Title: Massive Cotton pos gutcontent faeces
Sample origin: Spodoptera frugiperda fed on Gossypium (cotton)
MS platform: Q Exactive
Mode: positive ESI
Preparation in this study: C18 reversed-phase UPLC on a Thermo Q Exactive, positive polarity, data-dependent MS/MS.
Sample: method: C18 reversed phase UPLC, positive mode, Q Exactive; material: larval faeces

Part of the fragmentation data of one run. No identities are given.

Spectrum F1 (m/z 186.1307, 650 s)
57.0706=6
61.0111=47
62.9903=4
75.0266=22
77.0059=8
79.0215=23
93.0371=21
95.0165=8
107.0526=7
121.0680=5
127.0939=12
145.1043=33
163.1148=100
186.1310=10

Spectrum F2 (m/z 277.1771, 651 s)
129.0183=2
143.0340=2
166.9461=1
168.9903=2
185.0808=2
189.9623=1
194.9405=4
207.1355=2
207.9723=11
212.9508=1
217.9568=1
218.8312=1
225.9826=1
230.9875=1
235.9670=14
253.9770=1
254.0866=1
277.1773=100

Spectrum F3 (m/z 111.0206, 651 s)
78.9995=30
88.0048=100
97.0101=10

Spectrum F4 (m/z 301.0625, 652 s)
77.0057=8
152.9300=5
164.9504=13
192.9453=100
193.9565=8
204.9802=6
210.9560=26
215.9612=26
235.1408=5
237.0237=7
243.1697=7
255.0345=6
260.0391=18
263.0236=8
271.2016=9
278.0508=29
280.2058=9
283.1709=7

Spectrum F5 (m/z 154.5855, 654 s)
72.9377=35
90.0012=8
90.9482=9
92.0259=21
101.0310=4
113.9640=100
131.9744=25

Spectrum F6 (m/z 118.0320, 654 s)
58.0658=23
59.0735=16
76.9335=35
77.0059=51
95.0163=100
111.9689=17
112.9669=30
118.0319=23

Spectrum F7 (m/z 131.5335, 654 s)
78.9996=20
79.0184=4
88.0047=100
97.0099=11
115.9642=13

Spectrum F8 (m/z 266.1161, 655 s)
69.0598=5
97.0461=5
102.1064=5
138.9799=13
156.9908=46
175.0013=83
180.0063=10
182.0218=7
198.0172=17
225.0893=18
242.9437=18
243.1002=87
248.1053=30
254.8834=6
266.1160=100

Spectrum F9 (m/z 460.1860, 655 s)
223.9618=18
224.9326=10
226.9489=12
228.9279=24
242.9435=56
244.9226=21
258.9380=18
259.9454=8
261.9254=8
279.0160=18
292.0247=10
297.0261=29
311.0427=55
313.0213=21
329.0530=9
334.0585=14
381.1208=100
399.1299=9

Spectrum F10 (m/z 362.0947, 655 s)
166.9451=5
194.9403=14
207.9722=74
217.9564=10
221.7836=5
225.9827=5
230.9876=5
235.9671=100
238.9121=8
248.2200=5
252.9281=6
253.9779=11
276.9953=6
303.0584=14
321.0682=29
323.0061=17
339.0370=28
339.0694=5

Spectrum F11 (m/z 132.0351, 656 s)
78.9996=15
79.9973=9
88.0047=100
89.0024=68
97.0100=21
98.0077=14
100.0143=7
111.0207=9
112.0182=5
115.9643=15
117.9596=7

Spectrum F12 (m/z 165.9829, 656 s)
83.9303=5
84.0120=19
102.0223=47
115.9643=5
120.0328=14
121.9870=5
124.9564=6
125.0378=9
142.9669=100
165.9831=13

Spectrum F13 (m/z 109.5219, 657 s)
77.0016=4
77.9994=100
81.0704=7
87.0046=83
91.0547=5
94.0418=6

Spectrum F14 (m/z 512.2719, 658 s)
66.0430=5
73.0556=5
166.9458=14
176.9314=5
194.9405=100
205.9692=5
212.9513=34
217.9566=90
234.0002=6
235.9673=16
258.9831=9
306.9035=5
367.3835=5
384.2186=6
395.1942=4
415.1961=6
416.0836=5

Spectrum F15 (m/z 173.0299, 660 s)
89.9404=4
90.9038=5
99.0037=6
104.0091=7
122.0195=35
128.9511=7
130.9666=4
131.9299=10
132.0038=41
148.9772=5
149.9404=10
149.9785=5
150.0143=100
173.0299=10

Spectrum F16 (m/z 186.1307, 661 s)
61.0111=45
62.9903=6
75.0267=32
77.0057=9
79.0215=26
84.9602=7
93.0371=25
95.0162=8
100.9675=10
102.0373=7
107.0530=6
117.9800=13
118.9835=7
127.0939=15
145.1044=38
162.9668=6
163.1148=100
186.1309=9

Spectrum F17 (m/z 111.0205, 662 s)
78.9995=32
79.0184=4
88.0048=100
97.0100=9

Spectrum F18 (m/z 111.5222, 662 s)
78.9995=23
79.9973=13
88.0047=100
89.0025=62
97.0100=13
98.0077=8

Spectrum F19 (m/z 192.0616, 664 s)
68.9828=4
82.0145=7
86.9933=4
96.9956=6
100.0248=7
110.0090=31
118.9842=5
123.9646=10
128.0195=100
146.0300=10
151.0353=14
169.0344=5

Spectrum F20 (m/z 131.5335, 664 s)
78.9995=30
79.0182=7
88.0048=100
97.0101=12
111.0204=4
115.9642=16

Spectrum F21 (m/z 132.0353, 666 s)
78.9996=13
79.9973=12
88.0048=100
89.0025=56
97.0100=12
98.0077=12
100.0144=5
111.0205=6
115.9644=12
117.9598=7

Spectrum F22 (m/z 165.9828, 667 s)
83.9302=5
84.0119=12
102.0223=26
120.0326=10
124.9566=5
125.0379=4
142.9669=100
165.9828=16

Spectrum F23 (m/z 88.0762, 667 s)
60.0451=100
70.0658=14
88.0762=16

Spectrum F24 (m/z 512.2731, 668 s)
166.9457=8
184.9560=4
194.9408=100
212.9513=31
217.9566=96
219.9852=5
235.9673=16
258.9832=9

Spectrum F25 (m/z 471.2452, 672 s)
75.9793=6
84.0796=6
96.1227=6
105.9309=5
165.9597=5
166.9456=16
194.9405=100
205.9693=12
212.9509=37
217.9564=47
219.9851=14
234.0000=14
248.0160=6
268.1602=6
291.0344=6
390.6983=6
415.1980=7
449.4849=6

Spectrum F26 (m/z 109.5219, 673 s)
77.9993=100
87.0045=89

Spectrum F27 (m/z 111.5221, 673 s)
78.9995=18
79.9973=12
88.0048=100
89.0025=60
97.0100=9
98.0077=7

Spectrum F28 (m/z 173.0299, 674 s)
89.9403=5
90.9036=4
99.0035=6
104.0089=7
122.0194=36
128.9508=8
130.9664=6
131.9298=15
132.0036=36
148.9769=5
149.9404=17
149.9790=6
150.0142=100
173.0303=8

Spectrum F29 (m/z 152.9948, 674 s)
79.9972=19
88.0048=16
89.0025=100
91.0090=7
98.0077=14
100.0143=16
101.0116=7
111.9686=11
112.0182=43
117.9598=13
130.0169=9
135.9701=9
140.9755=8

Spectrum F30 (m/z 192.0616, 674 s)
82.0143=5
86.9933=4
96.9956=6
100.0248=7
110.0089=32
123.9644=12
128.0194=100
146.0299=11
151.0355=16

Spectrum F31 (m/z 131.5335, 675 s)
78.9995=26
88.0048=100
97.0100=14
111.0206=5
115.9643=12

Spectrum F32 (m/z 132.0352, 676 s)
78.9995=13
79.0184=4
79.9972=6
88.0047=100
89.0025=70
97.0100=17
98.0077=10
100.0144=5
112.0185=4
115.9643=13
117.9599=7

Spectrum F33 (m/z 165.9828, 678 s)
84.0118=12
102.0222=23
120.0327=5
121.9869=7
124.9566=6
125.0379=4
142.9669=100
165.9828=13

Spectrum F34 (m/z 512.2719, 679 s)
166.9455=14
176.9300=6
194.9405=100
212.9510=30
217.9564=99
219.9844=5
234.0005=6
235.9670=15
258.9828=7

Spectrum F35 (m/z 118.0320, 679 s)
58.0658=20
59.0736=31
76.9334=22
77.0059=71
95.0163=100
108.9863=11
111.9685=22
112.9668=22
118.0321=28

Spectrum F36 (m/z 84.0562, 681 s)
56.0502=40
73.0995=4
84.0561=100

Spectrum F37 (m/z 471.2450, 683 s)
67.0140=6
117.1495=5
119.1202=6
166.9457=22
181.9330=5
194.9406=100
205.9692=14
212.9512=30
217.9566=55
219.9850=17
227.9389=9
234.0003=12
235.9669=9
248.0161=6
258.9825=6
351.2137=6
453.1711=13

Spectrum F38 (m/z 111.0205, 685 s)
78.9995=39
88.0048=100
97.0098=8

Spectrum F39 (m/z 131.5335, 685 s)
78.9995=25
79.0183=8
88.0047=100
97.0099=13
111.0206=6
115.9643=13

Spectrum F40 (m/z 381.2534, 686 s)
79.1047=5
80.1126=5
97.8825=5
182.8093=5
217.1213=11
217.1342=10
225.1521=19
256.0767=6
324.1388=16
333.2829=11
342.2874=10
351.2924=100
351.7928=25
362.8004=5
365.2473=6

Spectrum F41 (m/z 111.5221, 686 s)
78.9995=20
79.9972=13
88.0047=100
89.0025=60
97.0100=12
98.0076=7

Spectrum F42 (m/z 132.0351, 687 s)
78.9995=13
79.0184=4
79.9971=10
88.0048=100
89.0024=78
91.0091=4
97.0099=20
98.0076=12
100.0143=5
111.0205=4
112.0181=6
115.9644=15
116.9720=5
117.9597=9

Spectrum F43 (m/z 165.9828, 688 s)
84.0118=11
102.0223=28
120.0326=6
124.9563=4
142.9669=100
165.9830=11

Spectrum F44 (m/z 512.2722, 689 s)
166.9458=10
176.9301=6
194.9406=100
205.9689=5
212.9512=25
215.9698=5
215.9831=4
217.9565=87
219.9848=4
235.9668=15
248.0162=5
258.9823=8
415.1968=5

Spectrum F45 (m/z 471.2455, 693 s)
166.9454=19
194.9406=100
198.1054=5
205.9692=17
212.0547=6
212.9512=28
213.9467=5
217.9567=46
219.9848=14
234.0005=14
235.9665=8
248.0162=9
309.8667=5
415.1940=8
433.2060=7
451.9930=7
452.0339=5
453.1711=9

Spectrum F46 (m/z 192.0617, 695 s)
68.9827=4
72.0450=5
82.0144=6
96.9958=8
100.0247=10
110.0090=33
119.0494=56
123.9645=10
128.0195=100
146.0298=11
151.0353=14
151.1118=20

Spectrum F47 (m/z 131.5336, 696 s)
78.9995=26
88.0048=100
97.0099=11
100.0143=4
111.0208=5
115.9643=15
116.9720=6

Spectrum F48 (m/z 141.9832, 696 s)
59.9309=15
100.9572=11
113.9640=5
118.9676=100
141.9834=14

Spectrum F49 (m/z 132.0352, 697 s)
78.9995=17
79.0183=4
79.9972=15
88.0048=100
89.0025=71
97.0101=11
98.0078=10
100.0145=7
111.0205=5
112.0184=6
115.9642=11
116.9722=5
117.9596=7

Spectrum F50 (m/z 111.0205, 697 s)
78.9995=29
88.0048=100
97.0101=6

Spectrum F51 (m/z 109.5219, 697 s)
77.9994=100
87.0046=79

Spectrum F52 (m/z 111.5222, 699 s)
78.9995=19
79.9973=16
88.0048=100
89.0025=64
97.0100=11
98.0077=7

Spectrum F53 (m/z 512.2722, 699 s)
166.9457=14
176.9301=4
194.9407=97
212.9512=36
215.9699=5
217.9566=100
219.9849=7
235.9670=19
258.9837=9

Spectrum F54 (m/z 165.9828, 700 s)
84.0119=12
102.0223=24
120.0328=7
121.9868=5
124.9564=5
125.0379=5
142.9669=100
165.9828=11

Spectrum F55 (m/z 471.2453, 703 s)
55.9350=5
166.9456=13
176.9297=5
194.9406=100
205.9694=14
212.9510=36
217.9568=48
219.9847=14
227.9385=7
234.0007=12
235.9673=9
248.0160=9
273.7787=5
300.0574=5
415.1954=10
433.2060=7
444.6522=5
453.1718=10

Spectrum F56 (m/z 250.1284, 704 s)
167.9174=8
185.9278=35
191.1106=6
192.0689=9
200.0969=6
200.1155=5
203.9383=47
208.9437=91
209.1018=8
226.8975=5
226.9543=100

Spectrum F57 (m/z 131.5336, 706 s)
78.9996=30
79.0185=5
88.0048=100
97.0101=11
115.9644=20

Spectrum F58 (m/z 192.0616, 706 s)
68.9827=4
72.0449=6
82.0142=8
86.9933=5
96.9955=6
100.0249=7
110.0090=34
123.9646=9
128.0194=100
146.0296=11
151.0352=15
151.1119=10
169.0345=4

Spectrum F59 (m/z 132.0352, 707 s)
78.9995=13
79.0185=5
79.9972=11
88.0048=100
89.0025=71
97.0099=12
98.0078=14
100.0143=7
111.0203=7
112.0181=4
115.9642=12
117.9597=8

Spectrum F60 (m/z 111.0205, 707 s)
78.9996=37
88.0048=100
97.0101=9

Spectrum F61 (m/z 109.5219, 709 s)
77.9993=100
87.0046=91

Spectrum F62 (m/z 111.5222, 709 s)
78.9995=24
79.9972=12
88.0048=100
89.0025=65
97.0100=9
98.0075=5

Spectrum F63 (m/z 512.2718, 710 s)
166.9456=12
176.9304=7
194.9407=93
205.9692=5
212.9511=30
217.9566=100
219.9847=8
235.9672=15
248.0162=4
258.9826=10

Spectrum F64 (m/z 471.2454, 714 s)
166.9456=17
176.9308=5
183.9117=4
194.9407=100
205.9694=13
212.9510=36
216.2639=11
216.2757=4
217.9567=50
219.9847=11
222.9492=4
227.9394=5
234.0009=13
235.9677=9
248.0164=9
258.9832=7
415.1950=9
453.1710=9

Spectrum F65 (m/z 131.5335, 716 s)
78.9995=27
79.0185=5
88.0048=100
97.0102=8
111.0208=6
115.9643=15

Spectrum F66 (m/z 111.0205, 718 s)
78.9995=38
88.0047=100
97.0099=7

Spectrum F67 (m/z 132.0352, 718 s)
78.9994=17
79.9973=12
88.0047=100
89.0025=79
97.0100=14
98.0076=11
100.0143=5
111.0204=8
112.0182=6
115.9643=14
116.9719=5
117.9597=10

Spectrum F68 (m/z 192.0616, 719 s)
55.0549=12
82.0143=7
96.9957=6
100.0248=8
110.0090=32
123.9645=9
128.0194=100
146.0298=14
151.0353=16
160.0822=9
171.0891=5

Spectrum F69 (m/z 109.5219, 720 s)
77.9993=100
87.0046=90

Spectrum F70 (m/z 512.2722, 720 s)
166.9456=11
176.9305=6
194.9407=92
212.9511=26
217.9566=100
235.9671=14
258.9830=6
415.1968=4

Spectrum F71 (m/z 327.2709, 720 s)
69.0706=5
77.0059=71
95.0164=100
95.0859=4
97.1017=5
118.0322=13
309.2603=7
327.2714=99

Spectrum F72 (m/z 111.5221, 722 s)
78.9995=20
79.9973=13
88.0048=100
89.0025=59
97.0100=12
98.0077=8

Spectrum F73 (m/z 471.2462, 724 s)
166.9456=19
176.9302=8
194.9407=100
205.9693=21
212.9512=35
217.9565=44
219.9842=10
222.8918=4
223.9792=5
227.9378=8
234.0000=9
235.9670=6
248.0163=8
317.1789=4
415.1958=7
453.1714=18

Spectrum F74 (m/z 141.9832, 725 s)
59.9309=11
84.0832=4
100.9571=10
118.9676=100
141.9833=11
